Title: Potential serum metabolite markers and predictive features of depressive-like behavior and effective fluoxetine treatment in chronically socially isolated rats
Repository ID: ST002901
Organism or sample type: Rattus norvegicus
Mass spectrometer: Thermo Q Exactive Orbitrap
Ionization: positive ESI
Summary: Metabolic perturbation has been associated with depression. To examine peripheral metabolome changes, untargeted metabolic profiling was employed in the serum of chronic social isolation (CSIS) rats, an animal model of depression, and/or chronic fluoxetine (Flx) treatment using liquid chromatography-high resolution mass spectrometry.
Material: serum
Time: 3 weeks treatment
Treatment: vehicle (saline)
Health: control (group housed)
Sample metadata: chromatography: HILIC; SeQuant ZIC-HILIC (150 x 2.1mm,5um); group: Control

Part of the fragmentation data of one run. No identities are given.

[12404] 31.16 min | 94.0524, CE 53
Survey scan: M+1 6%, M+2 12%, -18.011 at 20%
|mass/charge|int|
|:-:|:-:|
|71.6497|999|
|74.3995|890|

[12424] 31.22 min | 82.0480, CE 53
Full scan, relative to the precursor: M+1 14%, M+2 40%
|mass/charge|int|
|:-:|:-:|
|52.0358|999|

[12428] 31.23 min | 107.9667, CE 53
|mass/charge|int|
|:-:|:-:|
|68.4541|999|
|97.2018|985|
|96.6790|961|
|53.7400|918|
|55.9101|825|

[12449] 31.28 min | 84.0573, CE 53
|mass/charge|int|
|:-:|:-:|
|56.0500|999|
|63.2504|452|
|81.8104|421|
|53.5190|344|
|52.1512|340|

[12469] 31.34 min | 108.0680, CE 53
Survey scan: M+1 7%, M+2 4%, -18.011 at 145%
|mass/charge|int|
|:-:|:-:|
|95.1487|999|
|100.1540|967|
|86.5717|963|
|63.9815|938|
|75.7156|926|
|66.6840|857|
|58.7745|795|

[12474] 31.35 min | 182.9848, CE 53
|mass/charge|int|
|:-:|:-:|
|89.5986|999|
|163.5075|912|
|104.8067|827|
|84.7505|769|
|55.6411|747|
|51.1995|709|
|72.9378|703|
|50.4027|691|

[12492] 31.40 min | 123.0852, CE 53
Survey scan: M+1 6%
|mass/charge|int|
|:-:|:-:|
|123.0859|999|
|80.0498|137|
|95.0688|121|
|116.0257|87|
|96.0751|77|
|57.9105|73|

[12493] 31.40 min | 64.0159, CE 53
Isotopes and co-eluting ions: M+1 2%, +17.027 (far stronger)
|mass/charge|int|
|:-:|:-:|
|56.7023|999|
|64.0187|969|
|60.6999|962|

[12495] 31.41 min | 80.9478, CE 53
|mass/charge|int|
|:-:|:-:|
|54.0344|999|
|53.9980|117|
|51.9385|34|

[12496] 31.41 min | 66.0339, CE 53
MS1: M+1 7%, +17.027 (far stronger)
|mass/charge|int|
|:-:|:-:|
|66.0341|999|
|62.1301|95|

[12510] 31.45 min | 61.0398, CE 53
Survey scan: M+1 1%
|mass/charge|int|
|:-:|:-:|
|61.0401|999|
|60.4955|21|

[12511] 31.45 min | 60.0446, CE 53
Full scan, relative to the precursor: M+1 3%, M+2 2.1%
|mass/charge|int|
|:-:|:-:|
|60.0448|999|
|60.0812|331|

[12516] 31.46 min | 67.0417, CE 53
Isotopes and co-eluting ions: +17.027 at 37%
|mass/charge|int|
|:-:|:-:|
|50.0971|999|
|50.4873|880|
|54.8249|856|
|62.9219|826|
|56.0925|784|

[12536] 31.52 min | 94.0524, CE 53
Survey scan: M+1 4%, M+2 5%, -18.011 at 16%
|mass/charge|int|
|:-:|:-:|
|72.9154|999|
|61.2505|913|

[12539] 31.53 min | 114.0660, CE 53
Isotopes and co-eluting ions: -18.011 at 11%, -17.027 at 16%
|mass/charge|int|
|:-:|:-:|
|114.0666|999|
|92.6270|418|
|87.5797|389|
|91.5972|388|
|53.7677|367|

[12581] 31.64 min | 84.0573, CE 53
|mass/charge|int|
|:-:|:-:|
|56.0500|999|
|56.9555|260|

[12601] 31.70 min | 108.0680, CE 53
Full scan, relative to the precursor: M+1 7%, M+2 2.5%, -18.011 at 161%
|mass/charge|int|
|:-:|:-:|
|89.5324|999|
|63.3770|944|
|74.1711|919|

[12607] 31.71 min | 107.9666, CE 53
|mass/charge|int|
|:-:|:-:|
|72.2415|999|
|76.4557|895|
|69.6318|884|
|84.8217|854|
|52.6744|850|
|89.8249|847|
|66.3136|838|
|86.3759|828|
|56.4027|793|
|73.1808|787|
|51.4181|688|

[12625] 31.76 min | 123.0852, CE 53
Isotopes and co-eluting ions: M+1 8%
|mass/charge|int|
|:-:|:-:|
|123.0859|999|
|54.5898|100|
|75.8272|93|
|75.8897|92|

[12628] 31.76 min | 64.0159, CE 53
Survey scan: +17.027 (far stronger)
|mass/charge|int|
|:-:|:-:|
|60.3001|999|
|59.8000|961|

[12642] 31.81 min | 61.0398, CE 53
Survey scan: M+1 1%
|mass/charge|int|
|:-:|:-:|
|61.0401|999|
|51.2000|21|
|52.4495|21|
|57.9804|20|

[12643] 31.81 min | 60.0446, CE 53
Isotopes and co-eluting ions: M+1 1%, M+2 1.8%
|mass/charge|int|
|:-:|:-:|
|60.0448|999|
|58.2903|14|
|58.3892|13|
|52.6950|13|

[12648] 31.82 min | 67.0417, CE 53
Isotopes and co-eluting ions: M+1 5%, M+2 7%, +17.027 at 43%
|mass/charge|int|
|:-:|:-:|
|60.7201|999|
|52.6685|760|

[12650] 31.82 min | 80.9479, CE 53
|mass/charge|int|
|:-:|:-:|
|54.0343|999|
|53.9980|133|
|74.9621|42|
|64.0626|38|

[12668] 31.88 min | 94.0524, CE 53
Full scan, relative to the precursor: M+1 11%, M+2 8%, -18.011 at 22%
|mass/charge|int|
|:-:|:-:|
|91.9510|999|
|54.0344|534|
|52.9970|372|

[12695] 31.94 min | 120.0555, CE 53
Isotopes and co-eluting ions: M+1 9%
|mass/charge|int|
|:-:|:-:|
|114.6096|999|
|58.5173|860|
|56.3168|825|
|57.4054|803|
|77.2190|794|

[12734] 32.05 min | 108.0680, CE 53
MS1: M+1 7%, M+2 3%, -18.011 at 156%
|mass/charge|int|
|:-:|:-:|
|57.7666|999|
|81.1177|971|
|67.0295|859|
|104.8607|858|

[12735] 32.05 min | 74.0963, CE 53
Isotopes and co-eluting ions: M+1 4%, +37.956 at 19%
|mass/charge|int|
|:-:|:-:|
|74.0967|999|
|58.0656|78|

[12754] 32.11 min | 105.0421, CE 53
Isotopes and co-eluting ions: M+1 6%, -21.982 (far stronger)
|mass/charge|int|
|:-:|:-:|
|53.3549|999|

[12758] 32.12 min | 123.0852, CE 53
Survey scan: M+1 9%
|mass/charge|int|
|:-:|:-:|
|123.0859|999|
|80.0497|145|
|95.0685|74|
|96.0750|69|
|52.9180|51|

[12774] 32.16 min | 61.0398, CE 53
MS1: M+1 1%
|mass/charge|int|
|:-:|:-:|
|61.0401|999|
|56.8323|23|

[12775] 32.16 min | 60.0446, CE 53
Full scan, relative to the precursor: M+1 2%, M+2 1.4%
|mass/charge|int|
|:-:|:-:|
|60.0448|999|
|50.2060|14|
|58.0977|14|

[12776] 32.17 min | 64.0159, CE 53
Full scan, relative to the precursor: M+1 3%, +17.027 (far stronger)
|mass/charge|int|
|:-:|:-:|
|64.0183|999|
|52.3647|928|
|60.6109|917|
|58.8832|899|
|51.2869|795|

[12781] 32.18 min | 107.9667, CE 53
|mass/charge|int|
|:-:|:-:|
|70.2956|999|
|56.7145|919|
|74.6240|884|
|83.7165|876|
|52.5504|790|
|53.6183|787|

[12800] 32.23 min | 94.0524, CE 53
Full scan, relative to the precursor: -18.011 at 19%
|mass/charge|int|
|:-:|:-:|
|91.9496|999|
|51.9859|613|
|54.0341|581|
|88.8929|552|

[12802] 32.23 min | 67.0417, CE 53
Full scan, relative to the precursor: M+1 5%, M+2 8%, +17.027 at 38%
|mass/charge|int|
|:-:|:-:|
|58.1821|999|
|62.0009|766|
|59.7653|752|

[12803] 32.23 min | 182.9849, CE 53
|mass/charge|int|
|:-:|:-:|
|160.6467|999|
|70.1186|968|
|55.2762|943|
|133.5974|922|
|55.1779|808|
|62.0129|759|

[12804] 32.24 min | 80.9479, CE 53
|mass/charge|int|
|:-:|:-:|
|54.0343|999|
|53.9979|158|
|65.7010|46|
|74.3455|43|
|65.3050|42|
|62.3574|39|
|54.2707|37|

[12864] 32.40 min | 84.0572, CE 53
|mass/charge|int|
|:-:|:-:|
|56.0499|999|
|50.9661|265|

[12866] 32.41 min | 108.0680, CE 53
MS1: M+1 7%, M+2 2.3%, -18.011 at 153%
|mass/charge|int|
|:-:|:-:|
|92.6907|999|
|102.4887|994|
|77.3386|928|
|56.4597|854|

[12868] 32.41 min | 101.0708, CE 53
|mass/charge|int|
|:-:|:-:|
|60.0448|999|
|51.3897|85|

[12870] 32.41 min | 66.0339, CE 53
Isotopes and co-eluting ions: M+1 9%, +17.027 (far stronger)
|mass/charge|int|
|:-:|:-:|
|66.0342|999|
|62.3104|96|
|56.6114|82|

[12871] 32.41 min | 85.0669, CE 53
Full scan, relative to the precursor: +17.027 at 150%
|mass/charge|int|
|:-:|:-:|
|70.2396|999|

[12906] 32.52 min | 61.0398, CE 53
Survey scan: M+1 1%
|mass/charge|int|
|:-:|:-:|
|61.0401|999|
|60.1416|24|

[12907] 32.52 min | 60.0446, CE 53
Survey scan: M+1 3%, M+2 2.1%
|mass/charge|int|
|:-:|:-:|
|60.0448|999|
|57.3235|14|

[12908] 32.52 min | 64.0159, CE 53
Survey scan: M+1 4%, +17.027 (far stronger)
|mass/charge|int|
|:-:|:-:|
|50.3756|999|
|53.4482|919|

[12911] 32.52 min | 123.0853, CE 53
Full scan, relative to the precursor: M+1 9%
|mass/charge|int|
|:-:|:-:|
|123.0858|999|
|80.0497|163|
|96.0748|98|
|106.0820|87|
|99.1047|76|
|95.0683|74|
|55.9379|62|

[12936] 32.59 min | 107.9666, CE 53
|mass/charge|int|
|:-:|:-:|
|85.9594|999|
|78.2427|860|
|80.7150|844|
|65.2055|822|
|63.2661|811|
|71.1014|741|

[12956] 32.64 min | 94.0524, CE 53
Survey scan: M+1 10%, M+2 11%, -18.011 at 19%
|mass/charge|int|
|:-:|:-:|
|87.9403|999|
|70.9090|876|
|76.9228|860|
|68.9858|838|

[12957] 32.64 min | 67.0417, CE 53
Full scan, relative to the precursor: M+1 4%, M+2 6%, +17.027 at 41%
|mass/charge|int|
|:-:|:-:|
|59.4882|999|
|60.8702|963|
|60.0674|944|
|54.1054|915|

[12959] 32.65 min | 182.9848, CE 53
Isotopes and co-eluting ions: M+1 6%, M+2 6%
|mass/charge|int|
|:-:|:-:|
|59.0598|999|
|127.1137|897|
|74.0641|818|
|95.9484|780|

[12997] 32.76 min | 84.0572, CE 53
|mass/charge|int|
|:-:|:-:|
|56.0499|999|
|79.0644|250|

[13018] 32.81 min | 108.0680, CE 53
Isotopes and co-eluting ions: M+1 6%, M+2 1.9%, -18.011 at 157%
|mass/charge|int|
|:-:|:-:|
|102.4422|999|
|88.5100|838|
|80.8730|825|
|80.1287|801|
|63.2308|725|
|59.2861|703|

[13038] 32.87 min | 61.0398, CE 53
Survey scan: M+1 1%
|mass/charge|int|
|:-:|:-:|
|61.0401|999|
|53.0783|23|
|57.2220|23|

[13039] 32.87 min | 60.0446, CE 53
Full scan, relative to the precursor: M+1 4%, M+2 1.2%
|mass/charge|int|
|:-:|:-:|
|60.0448|999|
|51.1208|15|

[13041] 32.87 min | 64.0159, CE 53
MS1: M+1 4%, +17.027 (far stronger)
|mass/charge|int|
|:-:|:-:|
|58.1806|999|
|59.2185|872|

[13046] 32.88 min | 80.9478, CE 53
|mass/charge|int|
|:-:|:-:|
|54.0344|999|
|53.9979|220|
|53.9431|40|

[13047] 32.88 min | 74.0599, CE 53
|mass/charge|int|
|:-:|:-:|
|59.0734|999|

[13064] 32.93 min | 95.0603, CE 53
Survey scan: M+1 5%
|mass/charge|int|
|:-:|:-:|
|55.0377|999|

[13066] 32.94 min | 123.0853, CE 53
|mass/charge|int|
|:-:|:-:|
|123.0859|999|
|80.0497|160|
|95.0683|153|
|68.0577|96|
|95.0601|91|
|85.8985|86|
|91.9493|81|

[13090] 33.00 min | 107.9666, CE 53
|mass/charge|int|
|:-:|:-:|
|57.9169|999|
|94.6801|920|
|65.1850|829|
|54.0576|827|
